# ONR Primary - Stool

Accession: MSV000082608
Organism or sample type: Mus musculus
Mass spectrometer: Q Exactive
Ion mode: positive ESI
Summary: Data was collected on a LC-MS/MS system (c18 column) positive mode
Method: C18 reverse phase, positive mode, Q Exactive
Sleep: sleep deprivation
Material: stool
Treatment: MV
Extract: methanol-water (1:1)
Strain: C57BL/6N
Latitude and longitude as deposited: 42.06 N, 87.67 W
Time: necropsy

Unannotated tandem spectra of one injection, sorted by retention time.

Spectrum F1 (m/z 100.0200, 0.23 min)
<pre>
82.0138 = 1000
58.9982 = 952
77.0085 = 667
58.9537 = 321
56.9652 = 169
95.0188 = 112
71.9521 = 61
</pre>

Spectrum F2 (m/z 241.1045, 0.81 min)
<pre>
241.1024 = 1000
84.0808 = 132
181.0472 = 104
70.0654 = 95
98.0599 = 92
161.0331 = 72
227.0666 = 71
87.0440 = 67
60.9621 = 55
</pre>

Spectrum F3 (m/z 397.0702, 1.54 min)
<pre>
210.0435 = 1000
254.0334 = 630
192.0327 = 612
236.0228 = 530
327.1004 = 169
228.0546 = 87
397.0696 = 82
</pre>

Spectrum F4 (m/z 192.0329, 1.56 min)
<pre>
146.0598 = 1000
192.0325 = 137
56.9652 = 110
150.0076 = 52
133.0651 = 41
</pre>

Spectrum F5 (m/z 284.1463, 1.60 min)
<pre>
284.1457 = 1000
70.0654 = 105
154.9032 = 101
82.0650 = 94
252.1746 = 91
175.1859 = 78
94.9529 = 74
51.9988 = 55
</pre>

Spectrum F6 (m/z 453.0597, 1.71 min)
<pre>
264.0173 = 1000
282.0278 = 875
453.0601 = 300
238.0380 = 172
162.0549 = 78
256.0491 = 71
246.0064 = 71
220.0285 = 50
265.0200 = 41
</pre>

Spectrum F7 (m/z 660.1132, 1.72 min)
<pre>
264.0175 = 1000
453.0602 = 998
282.0275 = 855
454.0619 = 54
210.9144 = 53
385.1937 = 50
160.9268 = 49
165.1040 = 47
105.8677 = 44
</pre>

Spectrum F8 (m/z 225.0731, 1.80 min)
<pre>
225.0726 = 1000
84.0807 = 103
207.0761 = 89
65.0971 = 74
75.9409 = 72
106.9829 = 70
173.9197 = 69
78.0940 = 61
67.9610 = 57
</pre>

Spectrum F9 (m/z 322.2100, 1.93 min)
<pre>
322.2115 = 1000
60.0560 = 162
84.0807 = 124
70.0654 = 112
230.1090 = 84
229.1491 = 71
110.0712 = 68
</pre>

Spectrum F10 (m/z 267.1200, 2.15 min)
<pre>
267.1197 = 1000
84.0808 = 111
220.1317 = 75
250.0374 = 72
120.0807 = 66
161.0962 = 59
150.0919 = 55
70.0654 = 54
238.0042 = 51
130.0862 = 50
150.8148 = 47
86.0963 = 46
200.9596 = 44
61.0061 = 39
</pre>

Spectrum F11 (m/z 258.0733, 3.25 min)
<pre>
258.0736 = 1000
143.0857 = 178
84.0808 = 138
157.1009 = 125
86.0965 = 121
81.0699 = 104
140.0671 = 102
95.0858 = 101
70.0656 = 94
112.0753 = 93
239.1798 = 85
168.1376 = 78
102.9662 = 78
88.1218 = 74
213.1622 = 71
118.0569 = 69
58.0510 = 54
</pre>

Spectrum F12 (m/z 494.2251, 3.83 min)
<pre>
202.0836 = 1000
494.2231 = 699
184.0733 = 164
325.1507 = 116
84.0806 = 45
86.0966 = 41
</pre>
